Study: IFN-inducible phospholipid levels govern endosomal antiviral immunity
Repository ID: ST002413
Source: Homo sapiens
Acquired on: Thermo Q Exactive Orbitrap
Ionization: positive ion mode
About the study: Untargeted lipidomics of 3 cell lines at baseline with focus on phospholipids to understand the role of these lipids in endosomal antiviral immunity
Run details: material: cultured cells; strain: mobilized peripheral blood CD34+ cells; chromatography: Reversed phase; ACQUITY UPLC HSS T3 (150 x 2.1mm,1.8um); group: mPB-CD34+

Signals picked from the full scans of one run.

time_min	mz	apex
6.34	544.338	1.6e4
6.34	168.113	8.5e3
6.35	232.145	8.1e3
6.35	151.097	7.6e3
6.35	139.087	6.9e3
6.35	548.406	6.7e3
6.35	218.191	6.3e3
6.37	377.337	1.8e4
6.37	336.311	1.3e4
6.37	622.408	1.0e4
6.37	282.279	9.9e3
6.37	132.154	8.0e3
6.37	450.277	7.7e3
6.37	181.033	7.2e3
6.37	175.985	6.6e3
6.37	458.323	6.4e3
6.38	251.047	3.4e4
6.38	319.284	2.0e4
6.38	421.225	1.0e4
6.38	132.181	9.9e3
6.38	155.208	7.5e3
6.38	151.123	7.4e3
6.38	348.367	7.3e3
6.38	285.225	6.9e3
6.38	286.931	6.5e3
6.40	487.361	2.6e4
6.40	523.432	1.6e4
6.40	503.335	1.4e4
6.40	235.250	1.2e4
6.40	203.088	8.5e3
6.40	231.186	7.9e3
6.40	270.957	7.9e3
6.41	716.552	6.3e4
6.41	128.954	4.1e4
6.41	463.131	3.3e4
6.41	223.064	1.6e4
6.41	384.358	1.3e4
6.41	369.429	9.6e3
6.43	336.326	7.1e4
6.43	412.390	4.7e4
6.43	132.134	2.5e4
6.43	554.426	1.1e4
6.43	283.175	1.0e4
6.43	363.955	9.1e3
6.43	319.299	8.2e3
6.43	244.191	7.6e3
6.44	428.385	1.0e5
6.44	376.319	1.7e4
6.44	457.436	1.0e4
6.44	184.889	1.0e4
6.47	392.314	2.5e4
6.47	155.100	6.9e3
6.47	196.189	6.4e3
6.47	508.304	2.7e4
6.47	464.359	1.7e4
6.47	508.458	1.4e4
6.47	505.385	1.1e4
6.47	235.250	1.0e4
6.47	332.894	6.8e3
6.47	213.185	6.8e3
6.50	672.526	9.6e4
6.50	566.382	2.0e4
6.50	459.308	1.1e4
6.50	302.974	7.6e3
6.50	443.334	6.6e4
6.50	402.358	6.4e4
6.50	479.406	5.0e4
6.50	694.465	2.9e4
6.50	204.954	8.0e3
6.53	275.258	1.3e4
6.53	141.092	8.8e3
6.53	636.423	2.0e4
6.53	421.352	1.3e4
6.53	346.332	1.3e4
6.53	789.546	9.2e3
6.53	814.559	7.4e3
6.56	374.303	2.0e4
6.56	439.426	1.4e4
6.56	733.517	1.1e4
6.56	239.978	6.6e3
6.56	352.321	7.8e4
6.56	684.396	1.4e4
6.56	144.928	1.4e4
6.56	580.397	1.2e4
6.56	127.128	1.1e4
6.56	453.442	1.1e4
6.56	446.237	9.7e3
6.56	510.401	9.2e3
6.56	500.377	8.6e3
6.56	171.177	7.9e3
6.56	282.950	7.6e3
6.56	263.237	7.4e3
6.56	141.185	6.7e3
6.56	298.347	6.5e3
6.59	482.361	1.8e4
6.59	235.249	1.4e4
6.59	197.210	1.2e4
6.59	164.921	9.5e3
6.59	711.505	1.6e4
6.59	680.484	9.3e3
